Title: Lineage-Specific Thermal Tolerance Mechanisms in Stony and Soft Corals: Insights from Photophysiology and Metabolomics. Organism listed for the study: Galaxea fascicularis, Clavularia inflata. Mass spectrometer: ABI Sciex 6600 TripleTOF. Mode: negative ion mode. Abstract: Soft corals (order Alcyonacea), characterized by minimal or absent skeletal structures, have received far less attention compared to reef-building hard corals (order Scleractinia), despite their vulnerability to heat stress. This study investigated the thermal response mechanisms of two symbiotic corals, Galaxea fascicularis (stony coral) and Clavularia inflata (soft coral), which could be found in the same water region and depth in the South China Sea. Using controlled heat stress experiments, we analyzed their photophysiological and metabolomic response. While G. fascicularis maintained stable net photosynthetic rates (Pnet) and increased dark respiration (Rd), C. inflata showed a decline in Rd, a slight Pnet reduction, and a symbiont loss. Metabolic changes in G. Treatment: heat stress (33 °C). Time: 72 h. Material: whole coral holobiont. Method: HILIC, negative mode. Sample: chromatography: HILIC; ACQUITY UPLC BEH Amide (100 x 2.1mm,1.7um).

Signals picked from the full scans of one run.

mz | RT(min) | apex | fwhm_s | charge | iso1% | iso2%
235.131 | 1.35 | 1.9e3 | 10 | - | - | -
287.199 | 1.35 | 1.8e3 | 9 | - | - | -
379.171 | 1.35 | 1.6e3 | 5 | - | - | -
551.281 | 1.35 | 1.6e3 | 4 | - | - | -
235.097 | 1.35 | 1.5e3 | 8 | - | - | -
365.231 | 1.36 | 8.9e3 | 5 | - | - | -
171.101 | 1.36 | 5.4e3 | 31 | - | - | -
811.526 | 1.36 | 3.4e3 | 6 | - | - | -
785.507 | 1.36 | 2.0e3 | 3 | - | - | -
99.009 | 1.37 | 7.3e3 | 39 | - | - | -
407.252 | 1.37 | 6.8e3 | 17 | 1 | 23 | -
397.183 | 1.38 | 8.3e3 | 12 | - | - | -
161.095 | 1.38 | 6.5e3 | 7 | - | - | -
447.199 | 1.38 | 1.5e3 | 5 | - | - | -
223.096 | 1.39 | 1.4e4 | 8 | 1 | 15 | -
234.042 | 1.39 | 2.2e3 | 21 | - | - | -
811.637 | 1.39 | 1.8e3 | 6 | - | - | -
810.566 | 1.41 | 1.6e4 | 8 | - | - | -
384.208 | 1.41 | 1.1e4 | 7 | 1 | 22 | -
862.573 | 1.41 | 8.8e3 | 4 | 1 | 46 | -
812.548 | 1.41 | 7.3e3 | 5 | - | - | -
784.506 | 1.41 | 6.4e3 | 6 | - | - | -
848.552 | 1.41 | 4.9e3 | 4 | 1 | 60 | -
205.085 | 1.41 | 3.8e3 | 13 | - | - | -
285.204 | 1.41 | 3.7e3 | 6 | - | - | -
790.542 | 1.41 | 3.1e3 | 15 | - | - | -
403.158 | 1.41 | 2.9e3 | 8 | - | - | -
856.602 | 1.41 | 2.8e3 | 4 | - | - | -
868.480 | 1.41 | 2.6e3 | 5 | - | - | -
412.196 | 1.41 | 2.3e3 | 8 | - | - | -
863.476 | 1.41 | 2.0e3 | 7 | - | - | -
279.159 | 1.41 | 2.0e3 | 17 | - | - | -
179.106 | 1.41 | 1.8e3 | 5 | - | - | -
131.035 | 1.41 | 1.7e3 | 7 | - | - | -
149.096 | 1.41 | 1.5e3 | 10 | - | - | -
237.112 | 1.42 | 2.3e4 | 11 | 1 | 16 | -
799.525 | 1.42 | 2.2e4 | 8 | 1 | 58 | 18
772.509 | 1.42 | 2.0e4 | 8 | 1 | 47 | 44
796.550 | 1.42 | 1.2e4 | 7 | 1 | 55 | 30
268.081 | 1.42 | 1.1e4 | 16 | - | - | -
392.209 | 1.42 | 9.4e3 | 21 | - | - | -
341.082 | 1.42 | 8.7e3 | 29 | - | - | -
219.101 | 1.42 | 7.8e3 | 26 | - | - | -
267.145 | 1.42 | 7.3e3 | 27 | - | - | -
175.112 | 1.42 | 6.4e3 | 9 | - | - | -
993.531 | 1.42 | 5.6e3 | 12 | - | - | -
784.513 | 1.42 | 5.5e3 | 9 | - | - | -
112.040 | 1.42 | 5.4e3 | 29 | - | - | -
239.064 | 1.42 | 4.2e3 | 8 | - | - | -
878.595 | 1.42 | 4.2e3 | 8 | - | - | -
385.151 | 1.42 | 3.8e3 | 5 | - | - | -
808.551 | 1.42 | 3.4e3 | 4 | 1 | 52 | -
286.092 | 1.42 | 3.3e3 | 13 | - | - | -
255.043 | 1.42 | 3.0e3 | 5 | - | - | -
643.274 | 1.42 | 2.2e3 | 17 | - | - | -
399.200 | 1.42 | 2.2e3 | 4 | - | - | -
273.071 | 1.42 | 2.2e3 | 6 | - | - | -
225.034 | 1.42 | 1.8e3 | 4 | - | - | -
98.030 | 1.42 | 1.7e3 | 4 | - | - | -
322.067 | 1.43 | 2.4e4 | 14 | 1 | 14 | 34
309.204 | 1.43 | 2.3e4 | 25 | 1 | 16 | -
349.086 | 1.43 | 2.0e4 | 16 | 1 | 18 | -
375.214 | 1.43 | 2.0e4 | 25 | 1 | 26 | -
329.173 | 1.43 | 1.8e4 | 10 | 1 | 23 | -
283.154 | 1.43 | 9.8e3 | 6 | - | - | -
245.027 | 1.43 | 8.2e3 | 8 | - | - | -
395.169 | 1.43 | 6.7e3 | 11 | - | - | -
828.574 | 1.43 | 5.5e3 | 9 | - | - | -
311.164 | 1.43 | 4.5e3 | 6 | - | - | -
857.591 | 1.43 | 2.9e3 | 5 | - | - | -
399.162 | 1.43 | 2.4e3 | 3 | - | - | -
341.208 | 1.44 | 3.1e3 | 5 | - | - | -
325.197 | 1.44 | 2.1e3 | 4 | - | - | -
539.316 | 1.45 | 2.2e3 | 8 | - | - | -
395.240 | 1.46 | 1.5e4 | 30 | 1 | 23 | -
122.975 | 1.47 | 9.6e3 | 54 | - | - | -
357.203 | 1.47 | 3.5e3 | 14 | - | - | -
339.186 | 1.47 | 3.1e3 | 12 | - | - | -
171.066 | 1.47 | 1.7e3 | 14 | - | - | -
133.001 | 1.47 | 1.5e3 | 6 | - | - | -
279.123 | 1.47 | 1.4e3 | 5 | - | - | -
597.292 | 1.48 | 1.7e4 | 10 | 1 | 31 | 29
187.024 | 1.48 | 1.4e4 | 40 | - | - | -
266.149 | 1.48 | 1.4e4 | 67 | - | - | -
623.316 | 1.48 | 1.3e4 | 8 | 1 | 35 | 19
441.206 | 1.48 | 5.2e3 | 8 | - | - | -
390.101 | 1.48 | 2.7e3 | 5 | - | - | -
257.076 | 1.48 | 2.5e3 | 11 | - | - | -
269.086 | 1.48 | 2.5e3 | 14 | - | - | -
771.496 | 1.48 | 2.2e3 | 8 | - | - | -
686.484 | 1.48 | 1.6e3 | 8 | - | - | -
621.293 | 1.49 | 6.8e3 | 9 | - | - | -
218.012 | 1.49 | 5.9e3 | 8 | - | - | -
600.296 | 1.49 | 4.3e3 | 3 | 1 | 57 | -
708.500 | 1.49 | 3.7e3 | 9 | 1 | 48 | -
261.054 | 1.49 | 2.2e3 | 33 | - | - | -
538.304 | 1.49 | 2.1e3 | 4 | - | - | -
175.007 | 1.50 | 1.1e4 | 12 | - | - | -
389.193 | 1.50 | 8.3e3 | 29 | 1 | 24 | -
281.007 | 1.50 | 6.8e3 | 9 | - | - | -
